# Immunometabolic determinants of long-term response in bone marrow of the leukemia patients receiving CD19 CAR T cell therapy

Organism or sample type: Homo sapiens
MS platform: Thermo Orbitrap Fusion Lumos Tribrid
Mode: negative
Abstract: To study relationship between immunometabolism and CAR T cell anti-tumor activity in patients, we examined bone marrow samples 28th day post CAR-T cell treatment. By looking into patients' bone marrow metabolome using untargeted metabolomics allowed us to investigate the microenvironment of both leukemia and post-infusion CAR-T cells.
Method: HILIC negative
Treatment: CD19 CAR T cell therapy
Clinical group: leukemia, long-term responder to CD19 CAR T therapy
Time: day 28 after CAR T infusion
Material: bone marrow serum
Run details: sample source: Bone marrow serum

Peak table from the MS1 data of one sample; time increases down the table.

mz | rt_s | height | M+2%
147.0452 | 185 | 1.0e5 | -
154.0986 | 186 | 1.4e5 | -
85.0659 | 186 | 9.9e4 | -
166.0590 | 187 | 1.2e5 | -
235.1214 | 188 | 3.2e5 | -
119.0502 | 188 | 1.6e5 | -
145.0506 | 188 | 7.1e4 | -
352.2131 | 188 | 2.2e5 | -
292.1918 | 188 | 1.2e5 | -
257.9837 | 188 | 1.0e5 | -
160.9374 | 191 | 1.5e5 | -
233.1547 | 191 | 2.9e5 | -
308.0854 | 192 | 1.3e5 | -
250.1449 | 193 | 1.2e5 | -
307.0843 | 194 | 8.6e4 | -
121.9917 | 196 | 9.5e4 | -
147.9465 | 197 | 1.7e5 | -
416.1184 | 197 | 7.7e4 | -
138.0560 | 200 | 3.8e5 | -
267.1237 | 200 | 1.6e5 | -
182.0459 | 202 | 8.2e4 | -
149.0244 | 202 | 4.4e5 | -
415.1151 | 202 | 3.0e5 | -
258.0813 | 202 | 1.8e5 | -
300.0397 | 202 | 1.0e5 | -
317.0992 | 202 | 9.4e4 | -
790.5614 | 202 | 8.0e4 | -
116.0434 | 202 | 7.8e4 | -
267.1085 | 205 | 9.2e5 | -
207.0874 | 205 | 1.8e5 | -
293.0545 | 206 | 1.5e5 | -
361.0891 | 206 | 1.4e5 | -
125.8999 | 206 | 7.3e4 | -
142.9986 | 206 | 1.0e6 | -
281.0893 | 206 | 3.1e5 | -
320.0737 | 206 | 1.0e5 | -
325.0830 | 207 | 1.1e5 | -
314.1113 | 207 | 1.0e5 | -
347.0257 | 207 | 9.4e4 | -
173.0091 | 207 | 1.1e6 | -
258.9917 | 207 | 7.5e5 | -
147.0299 | 209 | 9.2e4 | -
309.0829 | 209 | 2.4e5 | -
291.0722 | 209 | 1.2e5 | -
99.0088 | 210 | 1.1e6 | -
305.0127 | 210 | 7.3e5 | -
111.0088 | 210 | 6.9e5 | -
307.0673 | 210 | 8.5e4 | -
145.0142 | 211 | 2.0e5 | -
225.0630 | 211 | 5.9e5 | -
485.2032 | 211 | 1.0e5 | -
225.1132 | 211 | 9.3e4 | -
132.8678 | 211 | 8.7e4 | -
295.0307 | 212 | 1.3e6 | -
236.0049 | 212 | 2.5e5 | -
83.0138 | 212 | 1.8e5 | -
129.0193 | 213 | 9.7e5 | -
228.9934 | 213 | 8.1e5 | -
277.0201 | 213 | 4.3e5 | -
246.5766 | 213 | 4.3e5 | -
359.9792 | 213 | 1.7e5 | -
161.9356 | 213 | 1.2e5 | -
341.1104 | 213 | 1.2e5 | -
135.0663 | 215 | 1.7e5 | -
208.9855 | 215 | 1.1e5 | -
99.0088 | 216 | 9.3e5 | -
242.0130 | 216 | 1.2e5 | -
103.9567 | 216 | 7.9e4 | -
499.2933 | 216 | 7.6e4 | -
288.9294 | 217 | 9.7e4 | -
160.9356 | 217 | 8.5e5 | -
93.0346 | 218 | 7.7e5 | -
107.0502 | 218 | 2.2e5 | -
124.0403 | 218 | 2.3e5 | -
247.0728 | 218 | 1.6e5 | -
174.9340 | 219 | 1.7e5 | -
167.0350 | 219 | 1.7e5 | -
605.4072 | 219 | 8.7e4 | -
193.0253 | 219 | 8.5e4 | -
329.0879 | 219 | 7.4e4 | -
216.8537 | 220 | 8.2e4 | -
166.9937 | 220 | 8.0e4 | -
156.9909 | 220 | 7.7e4 | -
194.9059 | 221 | 2.0e5 | -
233.0432 | 221 | 8.8e4 | -
245.0127 | 222 | 2.6e5 | -
285.8879 | 223 | 7.7e4 | -
134.0472 | 223 | 1.6e5 | -
259.0474 | 223 | 7.5e4 | -
189.1133 | 224 | 1.0e5 | -
133.0506 | 225 | 3.8e5 | -
123.0451 | 225 | 7.8e4 | -
258.0441 | 225 | 7.1e5 | -
199.9782 | 227 | 7.3e4 | -
113.0244 | 227 | 9.0e5 | -
85.0294 | 227 | 3.7e5 | -
209.0666 | 228 | 5.3e5 | -
295.1034 | 228 | 2.2e5 | -
253.0566 | 228 | 1.9e5 | -
142.0203 | 228 | 8.4e4 | -
